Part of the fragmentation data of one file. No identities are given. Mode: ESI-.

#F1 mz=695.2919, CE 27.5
59.012:100|61.987:6|71.013:24|73.028:4|85.028:7|89.023:23|101.023:15|113.023:11|119.034:9|161.045:5|179.055:15|195.138:7|239.128:5|241.144:20|265.144:4|593.259:6|617.260:17|635.273:8

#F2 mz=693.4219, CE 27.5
59.012:100|61.987:4|71.012:20|73.028:4|85.028:6|89.023:12|101.023:12|113.023:9|119.034:5|161.045:7|171.102:6|179.055:7|211.133:6|295.228:4|577.373:4|633.401:23|634.404:5|693.421:8

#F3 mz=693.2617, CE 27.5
57.033:7|59.012:30|71.012:22|85.028:28|89.023:14|101.023:13|103.039:56|113.023:8|119.034:7|135.080:6|153.091:14|265.093:57|401.181:7|427.160:6|445.170:14|547.202:8|607.224:11|693.260:100

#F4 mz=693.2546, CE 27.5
59.012:100|61.987:3|201.018:5|227.070:2|245.082:4

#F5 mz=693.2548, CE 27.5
59.012:100|61.987:13|201.018:11|227.071:5|245.081:6|531.165:4

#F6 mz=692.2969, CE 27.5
59.012:2|61.987:100

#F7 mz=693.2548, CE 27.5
59.013:100|61.987:6

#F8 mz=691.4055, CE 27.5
59.012:39|61.987:6|71.013:15|73.028:5|83.012:3|85.028:6|85.065:13|87.007:2|101.023:11|113.023:6|119.049:2|161.045:3|207.102:2|217.049:2|337.108:3|401.343:2|533.313:2|691.406:100

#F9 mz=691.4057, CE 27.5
59.012:34|61.987:3|71.012:13|73.028:5|83.012:3|85.028:7|85.065:16|86.000:1|89.023:2|97.065:1|99.007:2|101.023:12|113.023:6|161.044:2|401.341:3|533.315:2|631.381:1|691.406:100

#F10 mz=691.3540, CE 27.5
59.012:25|61.987:4|71.012:17|85.028:4|87.008:3|89.023:12|101.023:12|113.023:6|119.034:3|125.023:3|179.055:3|195.138:7|223.133:5|275.201:4|293.212:100|294.215:8|397.135:23|415.145:26

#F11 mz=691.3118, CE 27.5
59.013:8|61.987:12|87.044:8|145.029:9|173.024:8|175.039:12|200.047:10|201.055:8|205.050:58|227.071:30|231.066:8|245.081:21|271.098:47|276.100:10|301.145:10|329.139:43|361.166:100|362.169:9

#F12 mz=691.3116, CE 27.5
61.987:24|87.044:12|201.055:41|205.050:23|271.097:17|272.105:22|277.144:13|297.076:25|316.094:29|347.055:14|357.171:17|361.166:31|401.160:24|489.155:27|574.220:24|659.286:100|660.292:19|691.311:67

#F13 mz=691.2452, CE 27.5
57.033:5|59.012:42|71.012:67|85.028:24|89.023:27|101.023:19|103.039:71|113.023:9|119.034:12|157.050:13|179.055:9|191.034:5|247.082:33|263.092:8|265.093:100|266.096:6|529.192:31|691.244:72

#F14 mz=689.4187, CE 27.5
71.014:100|78.958:77|94.083:78|136.990:87|206.011:81|209.117:100|284.168:79

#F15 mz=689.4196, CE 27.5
59.012:100|61.987:32|103.949:28|123.082:28|238.113:26|571.398:48|689.428:39

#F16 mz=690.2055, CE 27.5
59.012:3|61.987:32|80.964:2|209.117:3|452.150:3|481.148:7|495.169:17|496.169:2|540.165:3|551.194:34|552.197:11|554.196:6|572.151:2|586.167:3|595.184:4|627.210:100|628.211:28|630.213:15

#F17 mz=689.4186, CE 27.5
65.896:72|79.082:72|112.986:84|160.875:73|228.804:88|271.717:83|279.793:100|343.942:94|667.782:90

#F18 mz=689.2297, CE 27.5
59.013:22|71.013:11|73.028:4|83.013:9|85.028:4|101.023:6|113.023:4|138.031:4|166.026:5|179.034:5|180.042:8|441.177:10|483.187:19|525.197:100|526.201:14|555.208:33|556.212:5|645.239:4

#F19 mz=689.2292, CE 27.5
59.012:47|71.012:5|73.028:2|85.028:10|87.007:2|93.033:9|101.023:2|111.008:7|119.049:6|127.039:2|143.049:2|163.039:4|173.045:5|191.055:100|192.059:3|265.086:3|327.087:22|501.142:5

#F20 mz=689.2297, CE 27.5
59.013:22|71.013:11|73.028:4|83.013:9|85.028:4|101.023:6|113.023:4|138.031:4|166.026:5|179.034:5|180.042:8|441.177:10|483.187:19|525.197:100|526.201:14|555.208:33|556.212:5|645.239:4

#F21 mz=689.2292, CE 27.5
59.012:47|71.012:5|73.028:2|85.028:10|87.007:2|93.033:9|101.023:2|111.008:7|119.049:6|127.039:2|143.049:2|163.039:4|173.045:5|191.055:100|192.059:3|265.086:3|327.087:22|501.142:5

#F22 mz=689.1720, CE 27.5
59.012:13|93.033:13|96.959:71|119.049:16|145.028:16|147.044:20|149.060:13|175.003:16|177.055:27|190.026:46|205.050:67|217.050:25|221.045:100|223.061:21|229.050:15|261.040:47|321.061:22|367.103:75

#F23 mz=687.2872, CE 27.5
57.033:7|59.012:3|83.049:4|85.028:8|99.080:2|149.096:2|150.032:2|151.112:2|163.112:3|169.122:6|195.138:100|196.142:4|255.160:10|299.150:11

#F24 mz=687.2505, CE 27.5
59.012:18|71.012:35|85.028:10|103.039:29|149.023:14|164.047:19|175.112:10|196.037:17|201.091:21|233.118:98|245.081:21|259.097:24|277.108:60|319.118:12|507.187:41|525.197:100|526.200:15|687.250:82

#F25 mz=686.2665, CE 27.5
58.028:18|59.012:19|70.029:5|71.012:4|72.008:3|101.023:2|113.023:2|147.044:18|164.071:58|165.075:2|206.082:100|207.085:5|331.176:7|349.187:3|391.196:7

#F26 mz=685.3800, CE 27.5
59.013:6|61.987:3|71.012:3|85.028:2|150.068:34|163.075:6|164.083:5|179.107:17|319.155:4|343.212:5|477.321:5|505.318:2|522.318:2|523.218:5|523.327:24|524.329:4|565.230:2|685.380:100

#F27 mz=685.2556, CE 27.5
57.033:8|59.012:3|71.012:3|73.028:2|83.049:4|85.028:7|149.096:2|151.111:2|163.112:3|169.122:6|195.138:100|196.142:5|255.160:10|299.150:13

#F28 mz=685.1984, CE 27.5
59.013:5|71.013:10|73.028:4|85.028:7|95.013:3|101.023:4|108.020:57|109.028:31|113.023:4|135.008:3|151.039:5|152.011:60|153.018:22|195.029:4|225.076:7|315.072:10|523.144:18|685.197:100

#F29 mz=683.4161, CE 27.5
59.012:56|61.987:4|75.007:2|117.033:100|118.037:4|517.332:3|565.353:59|566.356:11|623.395:30|624.398:7

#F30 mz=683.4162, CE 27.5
59.012:58|61.987:2|117.033:100|118.037:3|491.319:2|517.330:2|565.353:60|566.357:9|623.400:26|624.403:5

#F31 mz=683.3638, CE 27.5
59.012:50|61.987:8|71.012:15|85.028:4|87.007:6|89.023:5|101.023:8|113.023:5|171.102:13|235.082:7|325.253:5|343.265:6|359.258:8|369.244:10|387.254:32|405.264:24|623.343:100|624.345:19

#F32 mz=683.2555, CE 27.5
59.013:23|71.013:17|73.028:18|83.013:5|85.028:4|89.023:3|101.023:10|106.041:11|107.049:7|113.023:6|229.159:22|273.149:100|274.152:7|315.160:15|417.190:5|435.203:7|477.213:88|478.215:11

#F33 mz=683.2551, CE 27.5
57.033:16|59.012:27|85.028:5|109.065:10|111.044:5|135.080:12|137.096:11|153.091:4|163.112:7|167.107:8|177.091:18|191.107:6|193.123:100|194.126:7|211.133:52|235.134:33|253.144:31|297.134:16

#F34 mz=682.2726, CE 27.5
59.012:17|71.012:9|73.028:6|85.028:3|96.959:5|101.023:7|106.041:3|113.023:3|229.160:5|280.134:8|282.150:17|298.145:10|300.160:12|475.197:4|478.209:4|502.208:12|520.218:100|521.222:13

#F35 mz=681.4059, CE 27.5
59.012:43|71.013:38|85.028:8|87.007:9|89.023:31|97.028:7|101.023:29|113.023:14|119.034:9|125.023:12|143.034:7|161.045:6|235.082:15|283.264:100|284.268:9|397.135:95|398.138:7|415.146:34

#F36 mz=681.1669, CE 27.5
59.013:6|60.992:16|61.987:2|71.013:3|88.987:100|89.023:10|119.049:3|163.039:2|283.061:3

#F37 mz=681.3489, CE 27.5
59.012:100|61.987:4|71.013:4|73.028:7|433.295:7|475.306:74|476.309:10|519.295:9|533.349:3|577.339:4|595.346:2|637.357:3

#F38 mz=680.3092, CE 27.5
59.013:4|61.987:100|96.959:3

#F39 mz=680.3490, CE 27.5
69.033:5|116.049:6|131.037:17|144.044:100|145.048:4|157.052:4|167.061:8|198.092:35|241.077:4|259.087:13|268.064:4|287.082:18|359.140:14|397.192:51|398.195:6|399.171:4|427.202:6|680.349:27

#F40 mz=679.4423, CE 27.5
59.012:100|71.013:11|73.028:5|85.028:7|101.023:9|113.023:5|161.044:3|419.353:4|563.394:4|581.406:10|593.406:2|623.416:9

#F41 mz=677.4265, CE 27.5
59.012:100|71.012:14|73.028:5|83.013:2|85.028:8|85.065:16|97.065:2|99.008:2|101.023:10|113.023:7|161.045:8|537.342:2|549.344:2|561.343:3|617.405:3|635.416:10|677.426:7

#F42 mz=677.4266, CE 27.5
59.012:100|71.012:2

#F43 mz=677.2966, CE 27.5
59.012:18|61.987:9|145.028:2|174.031:12|175.039:22|206.021:6|227.071:29|245.081:100|246.085:6|263.092:14|351.124:5|409.165:5|494.232:3|575.227:7|579.296:22|580.305:3|633.308:3|677.296:2

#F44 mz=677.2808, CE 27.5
57.033:2|59.013:100|61.987:33|71.012:19|73.028:5|83.013:4|85.028:9|87.007:13|88.003:2|89.023:6|101.023:10|113.023:8|119.034:2|161.044:3|171.102:2|617.260:65|618.264:11

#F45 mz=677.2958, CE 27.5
87.044:11|145.028:14|147.044:7|173.023:8|173.059:6|174.031:23|175.039:31|187.039:6|201.055:42|205.050:15|206.021:12|227.071:19|245.081:100|246.084:7|271.097:21|303.161:5|361.165:17|677.296:60

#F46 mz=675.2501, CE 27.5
57.032:4|59.012:23|59.015:3|71.012:34|85.027:16|89.022:15|101.023:10|103.039:47|113.023:6|119.034:8|157.050:7|163.075:11|221.117:2|247.078:12|265.091:62|266.094:3|513.198:13|675.250:100

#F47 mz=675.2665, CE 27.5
59.012:31|71.013:16|108.081:20|122.060:15|132.044:15|150.055:24|160.039:16|190.050:23|239.118:21|253.062:15|283.109:100|309.087:16|349.140:26|359.124:15|615.244:16|625.231:22|657.255:64|675.260:53

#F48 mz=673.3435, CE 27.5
59.013:5|71.012:3|83.049:4|101.023:2|163.112:4|165.127:2|171.102:3|209.118:100|210.121:5|227.128:13|253.092:6

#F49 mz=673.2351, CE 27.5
59.013:24|61.987:9|71.012:12|73.028:5|85.028:6|89.023:5|101.023:8|113.023:4|149.024:6|164.047:6|196.037:6|245.118:6|263.129:15|407.171:7|425.182:42|426.184:5|467.192:100|468.196:13

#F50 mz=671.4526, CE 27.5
71.012:2|73.028:3|85.028:5|87.044:20|106.041:3|121.101:14|149.096:100|150.099:5|373.274:2|523.376:2|535.377:3|567.405:22|568.408:5|597.416:64|598.419:13|623.431:13|624.432:2

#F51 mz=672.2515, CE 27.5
61.987:100

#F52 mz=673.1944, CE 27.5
59.013:4|61.987:2|71.013:4|99.925:10|116.927:100|117.927:5|199.134:2|207.103:2|209.118:9|211.133:8|225.112:2|227.128:6

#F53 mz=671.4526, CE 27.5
71.012:2|73.028:6|85.028:5|87.044:9|106.041:3|121.101:15|149.096:100|150.099:4|373.273:2|523.379:3|535.380:3|567.405:24|568.408:4|597.416:66|598.419:14|623.432:7|671.453:6

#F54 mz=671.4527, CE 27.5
59.012:2|71.012:3|73.028:5|85.028:4|87.044:14|106.041:3|121.101:16|149.096:100|150.100:5|373.275:3|523.379:3|535.379:4|567.405:24|568.408:5|597.416:66|598.419:14|623.431:10|671.451:4

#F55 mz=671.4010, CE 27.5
59.012:3|149.060:6|150.068:39|163.076:9|164.083:6|178.099:3|179.107:12|209.117:2|329.233:5|448.318:8|463.343:12|464.344:2|490.330:2|491.337:3|508.340:3|509.348:28|510.353:4|671.401:100

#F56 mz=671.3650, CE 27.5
59.013:7|61.987:5|71.012:4|85.028:4|101.023:3|136.052:23|149.060:4|150.068:3|165.091:21|343.212:5|350.209:3|427.285:3|463.306:7|491.303:3|508.304:4|509.311:25|510.315:5|671.365:100

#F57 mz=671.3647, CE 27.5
59.013:12|61.987:6|71.012:7|85.028:4|101.023:4|136.052:26|149.060:5|164.083:3|165.091:26|189.091:4|231.102:9|277.093:4|343.212:6|463.306:9|508.304:3|509.311:29|510.314:5|671.364:100

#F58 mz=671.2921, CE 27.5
59.012:65|71.012:27|85.028:10|99.008:25|101.023:17|111.008:10|113.023:9|113.995:58|153.091:8|156.005:29|174.016:24|209.118:11|225.113:9|255.124:8|509.275:49|527.286:19|567.281:100|568.284:15

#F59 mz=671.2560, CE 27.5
57.033:13|59.013:22|61.987:5|71.012:16|73.028:6|85.028:100|89.023:6|93.033:20|101.023:5|111.008:6|129.018:15|137.023:36|147.029:21|191.019:67|305.140:8|479.229:5|509.203:11|671.253:29

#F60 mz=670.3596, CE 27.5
59.012:57|60.016:6|61.017:5|61.987:100|121.028:11|551.339:4|552.341:11|610.380:8

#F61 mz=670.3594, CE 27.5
59.012:38|60.016:4|61.017:3|61.987:100|121.028:8|551.336:3|552.342:9|610.380:6

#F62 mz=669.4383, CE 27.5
59.012:6|71.013:5|73.028:7|85.028:5|87.044:13|106.041:2|119.085:11|147.081:100|148.084:4|277.217:11|521.363:2|533.362:4|565.390:28|566.394:4|595.400:72|596.404:12|621.416:9|669.437:6

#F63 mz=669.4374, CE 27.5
59.013:2|71.012:2|73.028:5|85.028:6|87.044:19|106.041:2|119.085:12|147.081:100|148.084:5|521.360:3|533.364:6|565.389:29|566.392:5|595.400:80|596.403:12|621.416:15|622.414:3

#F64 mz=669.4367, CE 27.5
59.013:7|71.013:4|73.028:6|85.028:6|87.044:16|106.041:3|119.085:10|147.081:100|148.084:5|521.364:2|533.362:5|565.390:29|566.394:5|595.400:72|596.403:12|621.415:9|669.438:5

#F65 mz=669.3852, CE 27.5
59.013:5|61.987:2|71.013:3|149.060:5|150.068:42|151.073:2|163.076:9|164.083:6|178.099:3|179.107:12|327.217:4|446.303:8|461.327:10|489.321:2|506.324:3|507.332:25|508.337:5|669.385:100

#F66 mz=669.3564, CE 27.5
59.012:100|61.987:55|78.958:25|121.028:45|125.096:17|130.885:15|147.080:18|171.102:46|172.105:30|209.117:27|277.217:17|293.213:14|502.387:13|536.016:16|551.335:84|584.968:13|609.377:24|647.806:14

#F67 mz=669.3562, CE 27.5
59.012:86|61.987:20|73.028:7|74.068:5|78.958:12|96.959:13|121.028:63|128.882:5|171.102:18|209.119:7|551.337:100|552.342:10|609.380:43|609.472:8|610.385:7|647.800:7

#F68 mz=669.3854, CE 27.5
59.012:15|61.987:6|71.013:7|85.028:4|101.023:4|113.023:3|149.060:4|150.068:26|163.075:14|164.083:4|179.107:9|327.218:3|446.303:5|461.328:8|488.312:5|506.325:8|507.332:20|669.386:100

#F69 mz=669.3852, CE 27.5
57.033:2|59.012:25|61.987:6|71.013:21|73.028:5|83.013:4|85.028:8|89.023:9|93.033:2|101.023:13|113.023:7|119.034:3|119.049:2|161.044:2|177.018:4|463.344:5|625.394:5|669.386:100

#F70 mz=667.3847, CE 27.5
59.012:100|121.028:5|477.300:3|559.343:5|607.363:7

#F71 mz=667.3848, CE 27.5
59.012:100|121.028:3|477.300:2|559.344:5|607.363:7

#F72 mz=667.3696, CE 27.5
57.033:4|59.013:33|61.987:4|71.013:22|73.028:4|83.013:4|85.028:9|89.023:11|101.023:15|109.065:15|113.023:8|195.139:4|241.144:15|265.143:3|607.390:5|623.380:11|624.385:3|667.370:100

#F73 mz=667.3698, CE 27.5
57.033:6|59.012:78|61.987:8|71.012:52|72.992:6|85.028:14|87.008:5|89.023:55|101.023:35|109.065:17|113.023:22|119.034:25|143.034:8|161.045:9|179.055:24|461.327:14|505.316:17|667.370:100

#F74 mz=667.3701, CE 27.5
58.005:2|59.012:42|61.987:2|71.013:24|72.992:2|73.028:2|85.028:6|89.023:21|95.013:3|101.023:15|113.023:9|119.034:8|119.049:4|163.039:2|443.316:6|479.130:2|479.228:4|667.370:100

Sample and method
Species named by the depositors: Citrus trifoliata
Instrument: Q Exactive
Title: Reference metabolome of Citrus trifoliata, several tissues, redundant spectra removed
